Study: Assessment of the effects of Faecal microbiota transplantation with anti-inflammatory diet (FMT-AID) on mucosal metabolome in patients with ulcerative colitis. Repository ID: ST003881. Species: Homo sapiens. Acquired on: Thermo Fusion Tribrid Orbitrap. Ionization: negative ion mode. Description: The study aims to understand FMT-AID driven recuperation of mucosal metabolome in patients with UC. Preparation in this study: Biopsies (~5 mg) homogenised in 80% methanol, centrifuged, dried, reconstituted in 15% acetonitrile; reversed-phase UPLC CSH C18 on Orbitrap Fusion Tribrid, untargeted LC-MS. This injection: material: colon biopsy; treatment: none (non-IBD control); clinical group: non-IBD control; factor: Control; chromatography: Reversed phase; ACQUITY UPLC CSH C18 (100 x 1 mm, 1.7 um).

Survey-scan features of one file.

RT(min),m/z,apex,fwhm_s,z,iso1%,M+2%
6.97,211.918,7.6e4,182,-,-,-
6.97,496.242,3.5e4,9,-,-,-
6.97,240.911,2.3e4,241,-,-,-
6.97,243.172,1.5e4,10,-,-,-
7.00,102.949,8.0e4,182,-,-,-
7.00,188.093,6.3e4,12,-,-,-
7.00,146.923,4.8e4,14,-,-,-
7.00,344.183,2.0e4,14,-,-,-
7.00,402.135,1.8e4,12,-,-,-
7.00,316.532,1.4e4,50,-,-,-
7.03,434.131,3.0e5,31,1,18,4
7.03,502.119,2.5e4,33,-,-,-
7.03,131.951,1.3e4,116,-,-,-
7.05,247.109,1.4e5,9,-,-,-
7.05,259.130,8.3e4,9,-,-,-
7.05,315.097,2.8e4,7,-,-,-
7.05,191.932,1.6e4,56,-,-,-
7.05,138.907,1.6e4,135,-,-,-
7.05,375.130,1.5e4,19,-,-,-
7.08,661.872,9.7e4,9,2,64,-
7.08,203.092,2.3e4,7,-,-,-
7.11,623.252,3.3e4,9,-,-,-
7.11,104.928,1.9e4,74,-,-,-
7.11,124.895,1.6e4,264,-,-,-
7.14,524.273,2.6e4,7,-,-,-
7.14,213.915,2.4e4,147,-,-,-
7.14,178.949,2.3e4,231,-,-,-
7.17,154.014,1.3e5,14,-,-,-
7.17,638.323,4.9e4,7,2,51,-
7.17,754.361,4.8e4,5,-,-,-
7.17,273.092,3.3e4,9,-,-,-
7.17,304.914,1.7e4,144,-,-,-
7.17,597.195,1.3e4,10,-,-,-
7.20,615.348,1.1e5,10,1,30,-
7.20,146.961,3.8e4,238,-,-,-
7.20,175.969,1.8e4,198,-,-,-
7.20,317.831,1.6e4,95,-,-,-
7.20,288.937,1.4e4,109,-,-,-
7.23,602.317,2.2e4,7,-,-,-
7.23,731.834,2.1e4,38,-,-,-
7.23,115.923,1.5e4,16,-,-,-
7.23,462.879,1.3e4,172,-,-,-
7.23,353.146,1.2e4,17,-,-,-
7.23,349.907,1.2e4,52,-,-,-
7.26,406.136,1.2e4,42,-,-,-
7.29,586.253,1.1e5,7,-,-,-
7.29,394.163,3.4e4,10,-,-,-
7.29,233.861,1.8e4,97,-,-,-
7.29,329.849,1.3e4,76,-,-,-
7.32,241.120,9.4e4,10,-,-,-
7.32,134.866,5.5e4,102,-,-,-
7.32,327.073,4.4e4,30,-,-,-
7.32,159.979,4.1e4,193,-,-,-
7.32,732.336,1.8e4,36,-,-,-
7.32,135.045,1.6e4,9,-,-,-
7.32,235.858,1.5e4,74,-,-,-
7.34,735.380,1.6e5,9,2,74,-
7.34,692.854,4.6e4,7,2,85,-
7.34,604.309,4.5e4,10,-,-,-
7.34,528.230,4.0e4,9,-,-,-
7.34,496.219,2.2e4,9,-,-,-
7.34,636.247,1.6e4,7,-,-,-
7.34,199.805,1.6e4,14,-,-,-
7.34,114.990,1.4e4,9,-,-,-
7.34,299.925,1.3e4,64,-,-,-
7.37,273.034,4.6e4,50,-,-,-
7.37,653.317,3.4e4,7,-,-,-
7.37,233.007,2.8e4,12,-,-,-
7.37,150.947,1.3e4,128,-,-,-
7.37,289.895,1.3e4,74,-,-,-
7.40,199.059,4.0e4,12,-,-,-
7.40,130.984,3.8e4,201,-,-,-
7.40,225.008,2.9e4,14,-,-,-
7.40,746.339,1.7e4,9,-,-,-
7.43,213.994,2.3e4,12,-,-,-
7.43,216.049,1.6e4,9,-,-,-
7.43,115.923,1.6e4,12,-,-,-
7.43,289.024,1.2e4,7,-,-,-
7.46,148.950,3.4e4,194,-,-,-
7.46,427.219,3.1e4,7,-,-,-
7.46,277.156,2.4e4,12,-,-,-
7.46,215.093,1.6e4,57,-,-,-
7.49,495.211,6.0e4,10,-,-,-
7.49,194.046,4.1e4,155,-,-,-
7.49,421.123,2.6e4,7,-,-,-
7.52,856.879,6.4e4,5,2,113,-
7.52,691.337,2.7e4,9,-,-,-
7.52,114.990,1.4e4,10,-,-,-
7.52,216.937,1.4e4,128,-,-,-
7.55,843.496,6.6e4,7,-,-,-
7.55,160.976,5.6e4,174,-,-,-
7.55,578.816,4.3e4,5,-,-,-
7.55,668.333,4.1e4,7,2,82,-
7.55,622.808,1.8e4,9,-,-,-
7.55,348.203,1.5e4,14,-,-,-
7.58,208.062,8.1e4,5,-,-,-
7.58,577.754,7.7e4,7,2,50,-
7.58,203.093,4.5e4,9,-,-,-
7.58,624.817,4.4e4,7,-,-,-
7.58,300.193,4.4e4,12,-,-,-
7.58,545.295,2.4e4,9,-,-,-
7.58,215.052,1.5e4,64,-,-,-
7.58,193.014,1.2e4,63,-,-,-
7.60,186.114,2.4e5,7,-,-,-
7.60,114.990,1.4e4,9,-,-,-
7.63,171.947,4.2e4,165,-,-,-
7.63,514.300,2.3e4,7,-,-,-
7.63,230.104,2.2e4,9,-,-,-
7.63,321.095,2.0e4,9,-,-,-
7.63,243.135,1.7e4,10,-,-,-
7.63,330.204,1.6e4,19,-,-,-
7.63,172.958,1.4e4,201,-,-,-
7.66,282.036,3.6e4,65,-,-,-
7.66,172.098,2.7e4,9,-,-,-
7.66,329.125,2.2e4,23,-,-,-
7.69,915.437,4.3e4,7,2,96,-
7.69,203.129,1.8e4,12,-,-,-
7.69,91.005,1.8e4,19,-,-,-
7.69,436.173,1.6e4,12,-,-,-
7.69,241.012,1.2e4,127,-,-,-
7.72,247.119,8.3e4,7,-,-,-
7.72,217.108,6.0e4,7,-,-,-
7.72,302.101,5.2e4,37,-,-,-
7.72,176.072,3.9e4,23,-,-,-
7.72,143.035,2.3e4,271,-,-,-
7.72,387.115,1.9e4,66,-,-,-
7.72,506.190,1.8e4,12,-,-,-
7.75,209.046,1.9e5,7,-,-,-
7.75,177.903,3.3e4,153,-,-,-
7.75,549.168,1.7e4,40,-,-,-
7.75,613.676,1.3e4,99,-,-,-
7.78,781.349,2.2e5,7,1,38,-
7.78,359.125,7.8e4,5,-,-,-
7.78,224.056,5.7e4,9,-,-,-
7.78,275.104,2.8e4,12,-,-,-
7.78,253.919,2.4e4,172,-,-,-
7.78,130.936,2.1e4,156,-,-,-
7.78,339.878,1.4e4,122,-,-,-
7.81,165.056,2.2e5,11,1,8,-
7.81,357.090,7.9e4,101,1,13,-
7.81,192.067,2.7e4,16,-,-,-
7.81,548.321,2.1e4,7,-,-,-
7.81,233.043,2.0e4,9,-,-,-
7.84,204.067,6.6e4,11,-,-,-
7.84,358.199,5.7e4,7,-,-,-
7.87,220.030,1.3e5,11,-,-,-
7.87,301.954,1.1e5,12,-,-,-
7.87,363.954,7.0e4,11,-,-,-
7.87,353.925,6.3e4,11,-,-,-
7.87,491.981,5.6e4,9,-,-,-
7.87,403.907,5.3e4,11,-,-,-
7.87,317.948,4.8e4,11,-,-,-
7.87,209.002,4.6e4,14,-,-,-
7.87,413.936,4.5e4,11,-,-,-
7.87,272.951,4.2e4,11,-,-,-
7.87,318.956,3.6e4,11,-,-,-
7.87,345.156,3.3e4,12,-,-,-
7.87,343.896,3.2e4,12,-,-,-
7.87,481.952,3.2e4,7,-,-,-
7.87,393.878,2.9e4,11,-,-,-
7.87,417.923,2.7e4,11,-,-,-
7.87,307.919,2.6e4,11,-,-,-
7.87,255.948,2.5e4,9,-,-,-
7.87,345.893,2.3e4,11,-,-,-
7.87,291.925,2.2e4,9,-,-,-
7.87,427.952,2.2e4,12,-,-,-
7.87,395.875,2.2e4,11,-,-,-
7.87,335.000,2.0e4,9,-,-,-
7.87,349.974,2.0e4,9,-,-,-
7.87,355.922,1.9e4,9,-,-,-
7.87,405.905,1.8e4,9,-,-,-
7.87,302.953,1.6e4,7,-,-,-
7.90,144.045,2.2e5,9,-,-,-
7.90,724.829,1.5e5,7,-,-,-
7.90,774.308,6.1e4,7,2,69,-
7.90,206.082,1.7e4,14,-,-,-
7.93,195.064,1.7e5,5,-,-,-
7.93,449.205,1.0e5,5,-,-,-
7.93,217.108,7.1e4,9,-,-,-
7.93,619.801,4.7e4,7,-,-,-
7.93,622.754,3.5e4,9,-,-,-
7.93,160.040,1.6e4,12,-,-,-
7.93,593.163,1.5e4,35,-,-,-
7.96,179.035,1.7e5,12,1,9,-
7.96,180.030,3.4e4,435,-,-,-
7.96,514.326,2.7e4,16,-,-,-
7.96,247.023,1.6e4,7,-,-,-
7.96,224.020,1.5e4,71,-,-,-
7.99,138.020,2.2e5,7,-,-,-
7.99,157.087,4.5e4,31,-,-,-
7.99,157.051,3.8e4,33,-,-,-
7.99,441.236,3.3e4,9,-,-,-
7.99,163.040,2.1e4,23,-,-,-
7.99,392.183,2.1e4,12,-,-,-
7.99,135.045,1.6e4,26,-,-,-
8.01,202.109,2.4e5,9,-,-,-
8.01,247.083,5.7e4,14,-,-,-
8.01,153.019,2.5e4,179,-,-,-
8.01,340.188,2.4e4,9,-,-,-
8.01,246.992,2.2e4,113,-,-,-
